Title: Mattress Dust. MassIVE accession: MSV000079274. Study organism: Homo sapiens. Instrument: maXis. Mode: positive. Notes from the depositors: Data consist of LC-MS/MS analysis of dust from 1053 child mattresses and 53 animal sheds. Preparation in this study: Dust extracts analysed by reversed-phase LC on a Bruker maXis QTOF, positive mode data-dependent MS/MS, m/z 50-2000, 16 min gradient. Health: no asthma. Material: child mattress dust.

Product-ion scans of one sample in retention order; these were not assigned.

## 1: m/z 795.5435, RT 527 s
mz 425.2179 intensity 15
mz 795.5424 intensity 999

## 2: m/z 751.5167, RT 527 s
mz 425.2205 intensity 23
mz 751.5158 intensity 999

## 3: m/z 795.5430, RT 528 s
mz 425.2076 intensity 8
mz 795.5425 intensity 999

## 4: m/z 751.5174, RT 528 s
mz 385.1788 intensity 12
mz 751.5167 intensity 999

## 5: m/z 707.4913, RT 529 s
mz 184.0738 intensity 17
mz 707.4882 intensity 999

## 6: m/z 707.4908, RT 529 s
mz 177.1202 intensity 7
mz 707.4902 intensity 999

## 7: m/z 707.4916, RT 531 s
mz 707.4909 intensity 999

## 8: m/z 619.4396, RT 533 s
mz 619.2980 intensity 7
mz 619.4391 intensity 999

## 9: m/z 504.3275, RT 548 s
mz 144.0741 intensity 60
mz 177.1107 intensity 56
mz 415.1786 intensity 52
mz 504.3263 intensity 999

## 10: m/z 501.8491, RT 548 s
mz 144.0778 intensity 999
mz 177.1109 intensity 762
mz 333.1873 intensity 683

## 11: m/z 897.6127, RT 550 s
mz 427.2078 intensity 32
mz 897.6096 intensity 999

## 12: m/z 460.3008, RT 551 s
mz 133.0860 intensity 64
mz 377.2128 intensity 66
mz 460.3001 intensity 999

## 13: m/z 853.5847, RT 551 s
mz 853.5834 intensity 999

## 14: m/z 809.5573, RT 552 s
mz 184.0730 intensity 48
mz 809.5589 intensity 999

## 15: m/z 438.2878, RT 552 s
mz 438.2881 intensity 999

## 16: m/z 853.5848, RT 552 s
mz 850.6487 intensity 13
mz 853.5837 intensity 999

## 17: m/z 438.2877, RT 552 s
mz 203.1788 intensity 138
mz 438.2877 intensity 999

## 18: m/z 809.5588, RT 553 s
mz 809.5583 intensity 999

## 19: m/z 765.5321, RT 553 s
mz 765.5326 intensity 999

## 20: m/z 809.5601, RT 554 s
mz 809.5592 intensity 999

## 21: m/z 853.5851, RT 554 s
mz 853.5813 intensity 999

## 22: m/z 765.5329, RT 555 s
mz 765.5319 intensity 999

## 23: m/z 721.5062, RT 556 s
mz 721.5063 intensity 999

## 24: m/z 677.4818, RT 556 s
mz 677.4786 intensity 999

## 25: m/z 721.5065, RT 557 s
mz 721.5052 intensity 999

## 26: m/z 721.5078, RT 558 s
mz 721.5062 intensity 999

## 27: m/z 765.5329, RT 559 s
mz 765.5325 intensity 999

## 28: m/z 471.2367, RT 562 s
mz 142.9386 intensity 236
mz 367.2781 intensity 18
mz 391.2787 intensity 37
mz 392.2827 intensity 26
mz 471.2363 intensity 999

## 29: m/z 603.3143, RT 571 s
mz 319.1917 intensity 15
mz 325.2142 intensity 43
mz 338.2057 intensity 13
mz 483.3664 intensity 69
mz 484.3692 intensity 29
mz 603.3145 intensity 999

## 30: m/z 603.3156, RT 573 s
mz 325.2145 intensity 26
mz 337.2026 intensity 25
mz 483.3670 intensity 76
mz 484.3652 intensity 25
mz 523.3582 intensity 32
mz 603.3141 intensity 999
